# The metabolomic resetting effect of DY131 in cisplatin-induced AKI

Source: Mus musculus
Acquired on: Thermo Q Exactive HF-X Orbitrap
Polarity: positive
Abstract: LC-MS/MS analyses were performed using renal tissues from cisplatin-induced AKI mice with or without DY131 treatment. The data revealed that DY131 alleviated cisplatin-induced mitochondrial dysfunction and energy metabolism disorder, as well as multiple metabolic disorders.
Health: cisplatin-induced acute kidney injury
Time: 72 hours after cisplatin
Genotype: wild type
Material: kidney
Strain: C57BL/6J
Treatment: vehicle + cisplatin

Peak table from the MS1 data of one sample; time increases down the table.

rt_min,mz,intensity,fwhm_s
10.70,113.1,3.0e4,7
10.70,198.1,9.0e3,8
10.70,291.1,5.7e3,20
10.73,806.6,5.7e4,5
10.73,256.3,5.2e4,6
10.73,758.6,4.9e4,7
10.73,783.6,2.7e4,4
10.73,232.1,4.5e3,9
10.75,81.0,9.7e3,25
10.76,265.1,2.2e4,4
10.76,250.2,7.2e3,28
10.76,433.3,6.7e3,35
10.76,686.2,6.3e3,5
10.76,298.3,6.1e3,20
10.76,244.9,5.3e3,6
10.76,362.9,4.1e3,9
10.78,140.1,9.0e4,8
10.78,137.0,6.7e4,9
10.78,170.1,3.6e4,7
10.78,281.1,1.1e4,12
10.78,198.1,8.2e3,9
10.78,381.1,4.6e3,15
10.80,208.2,1.7e5,9
10.80,187.1,4.5e4,48
10.80,199.2,3.5e4,15
10.80,902.8,2.5e4,24
10.80,876.8,9.7e3,13
10.80,235.2,4.8e3,12
10.81,97.1,8.9e4,14
10.81,113.1,3.4e4,7
10.81,185.1,2.3e4,46
10.81,239.1,8.9e3,4
10.81,196.1,8.1e3,24
10.81,298.1,5.7e3,38
10.81,304.2,5.6e3,12
10.83,256.3,4.6e4,8
10.83,265.1,1.9e4,15
10.85,140.1,1.0e5,4
10.85,212.2,8.4e4,20
10.85,923.7,7.9e3,19
10.85,329.2,5.2e3,6
10.88,806.6,4.5e4,4
10.88,792.6,4.0e4,4
10.88,782.6,2.8e4,4
10.88,307.0,6.1e3,4
10.89,186.1,1.0e4,7
10.91,208.2,1.7e5,6
10.91,245.0,3.8e3,5
10.93,108.0,5.2e4,26
10.93,170.1,3.5e4,9
10.94,160.9,1.6e4,13
10.94,161.1,1.1e4,43
10.94,216.1,6.4e3,17
10.98,182.1,2.8e4,17
10.98,198.1,1.1e4,8
10.98,294.2,9.5e3,45
10.99,199.2,4.5e4,11
10.99,224.2,2.4e4,8
10.99,251.0,1.6e4,15
10.99,334.1,8.0e3,17
10.99,291.1,7.9e3,7
11.01,142.1,6.8e4,8
11.01,184.1,1.1e4,8
11.01,197.1,1.0e4,24
11.02,236.1,3.3e4,11
11.02,241.1,1.2e4,9
11.02,81.0,1.1e4,23
11.02,362.9,5.0e3,13
11.04,187.1,5.7e4,15
11.04,365.1,8.8e3,8
11.04,420.3,6.9e3,40
11.04,246.1,6.7e3,14
11.04,234.1,5.1e3,15
11.06,104.1,3.4e5,41
11.06,97.1,1.1e5,9
11.06,408.2,1.7e4,22
11.06,183.1,1.4e4,65
11.06,685.2,7.2e3,22
11.06,219.1,5.0e3,22
11.07,256.3,4.9e4,10
11.07,278.1,8.8e3,18
11.07,291.1,5.8e3,6
11.09,258.1,4.9e4,22
11.09,224.2,2.5e4,6
11.09,85.1,2.4e4,7
11.09,439.2,6.8e3,9
11.09,216.1,6.3e3,16
11.10,812.5,6.8e3,17
11.12,137.0,1.9e5,14
11.12,310.2,6.3e4,23
11.12,95.1,4.8e4,16
11.12,141.1,3.6e4,38
11.12,186.1,1.1e4,16
11.13,167.2,7.0e4,14
11.13,113.1,4.6e4,18
11.13,236.1,2.9e4,4
11.13,165.1,2.4e4,47
11.13,253.1,2.1e4,56
11.13,184.1,1.3e4,10
11.13,229.1,1.1e4,56
11.13,241.1,1.0e4,6
11.13,417.2,7.9e3,9
11.13,304.1,6.8e3,50
11.15,177.1,2.0e4,23
11.15,381.2,8.3e3,14
11.17,104.1,3.7e5,15
11.17,208.2,2.1e5,25
11.17,85.1,2.6e4,5
11.17,307.1,5.5e3,6
11.18,194.2,1.2e5,20
11.18,243.1,4.0e4,28
11.18,810.6,1.1e4,6
11.18,241.0,9.7e3,12
11.20,95.1,5.1e4,27
11.20,222.1,3.3e4,23
11.20,224.2,2.0e4,7
11.20,200.1,1.7e4,33
11.20,82.1,8.6e3,5
11.20,223.0,7.4e3,44
11.21,782.6,2.0e4,29
11.21,329.2,7.6e3,13
11.21,189.1,6.6e3,11
11.23,182.1,3.5e4,13
11.25,226.2,1.3e5,11
11.25,289.3,3.6e4,23
11.25,106.1,3.1e4,20
11.25,432.2,1.1e4,56
11.25,338.1,1.0e4,34
11.25,260.2,9.0e3,11
11.25,79.0,4.6e3,8
11.26,224.2,1.8e4,9
11.28,214.1,1.0e4,22
11.28,246.1,5.4e3,13
11.29,137.0,2.1e5,10
11.29,80.0,4.3e4,41
11.29,182.1,3.2e4,13
11.29,295.1,8.7e3,23
11.29,254.2,7.7e3,31
11.29,203.0,7.5e3,36
11.29,196.2,6.4e3,13
11.31,256.3,5.2e4,12
11.31,290.1,1.9e4,54
11.31,810.6,1.1e4,9
11.31,264.2,6.6e3,9
11.31,296.2,6.5e3,9
11.31,354.3,6.2e3,24
11.33,314.2,1.0e4,31
11.33,769.6,7.6e3,20
11.33,233.1,6.4e3,15
11.33,307.1,6.3e3,12
11.34,113.1,4.5e4,14
11.34,222.1,2.7e4,18
11.34,198.2,1.6e4,28
11.34,292.2,8.7e3,7
11.34,233.9,8.7e3,6
11.34,766.5,7.3e3,20
11.34,251.2,6.3e3,10
11.36,104.1,2.4e5,5
11.36,310.2,6.1e4,10
11.36,213.2,1.9e4,5
11.37,169.1,2.1e5,8
11.37,758.6,2.4e4,48
11.37,223.1,7.7e3,25
11.39,208.2,2.1e5,4
11.39,433.3,6.7e3,16
11.41,226.2,1.3e5,18
11.41,538.2,1.2e4,47
11.41,196.1,1.0e4,26
11.41,176.1,8.0e3,45
11.41,365.1,7.4e3,9
11.42,256.3,5.8e4,7
11.42,113.1,5.0e4,4
11.42,289.3,3.9e4,36
11.42,236.1,3.0e4,21
11.42,206.1,1.3e4,6
11.42,241.1,1.2e4,15
11.42,386.1,8.3e3,11
11.42,323.2,7.6e3,23
11.44,137.0,2.2e5,37
11.44,213.2,2.2e4,21
11.44,292.2,9.3e3,21
11.44,685.2,8.1e3,16
11.45,368.2,1.0e4,46
11.47,104.1,2.3e5,9
11.48,169.1,2.1e5,7
11.48,124.1,7.9e4,41
11.48,187.1,5.5e4,39
11.48,85.1,2.6e4,22
11.48,81.0,9.3e3,16
11.50,256.3,5.3e4,6
11.50,768.5,1.5e4,12
11.50,198.1,1.3e4,26
11.50,325.2,1.0e4,35
11.52,182.1,2.6e4,13
11.52,184.1,1.2e4,28
11.52,203.0,8.6e3,14
11.53,260.1,7.9e3,10
11.53,284.1,6.6e3,12
11.55,150.1,1.4e4,48
11.55,257.3,1.2e4,5
11.56,208.2,2.1e5,21
11.56,192.1,8.7e3,19
11.56,766.5,8.1e3,6
11.56,279.1,7.1e3,23
11.56,76.0,6.1e3,41
11.58,236.1,3.2e4,9
11.60,200.1,1.3e4,20
11.60,241.1,1.2e4,11
11.60,72.1,7.9e3,17
11.61,75.1,1.6e4,23
11.63,169.1,2.1e5,14
11.63,124.1,8.0e4,6
11.63,161.1,1.0e4,13
11.63,175.1,8.7e3,26
11.63,219.1,4.9e3,7
11.64,225.2,1.3e4,18
11.64,233.9,8.3e3,5
11.67,113.1,5.1e4,16
11.67,265.1,6.7e3,8
11.69,236.1,3.1e4,7
11.69,85.1,3.0e4,9
11.69,338.1,8.6e3,21
11.71,124.1,7.2e4,5
11.71,91.1,1.7e4,20
11.71,284.2,1.0e4,15
11.71,304.1,6.1e3,11
11.74,104.1,2.3e5,23
11.74,182.1,2.5e4,4
11.74,612.2,7.0e3,9
11.75,288.3,2.0e5,11
11.75,295.1,6.8e3,6
11.77,179.1,2.7e4,30
11.77,252.2,1.7e4,9
11.77,257.3,1.4e4,17
11.77,323.2,6.8e3,6
11.77,201.1,6.8e3,9
11.80,187.1,5.5e4,9
11.83,169.1,2.1e5,6
11.83,246.1,6.9e3,10
11.85,74.1,2.6e5,34
11.85,113.1,5.1e4,13
11.85,182.1,2.6e4,9
11.85,189.1,6.3e3,9
11.86,203.0,1.0e4,14
11.90,85.1,3.3e4,10
11.91,313.2,7.3e3,8
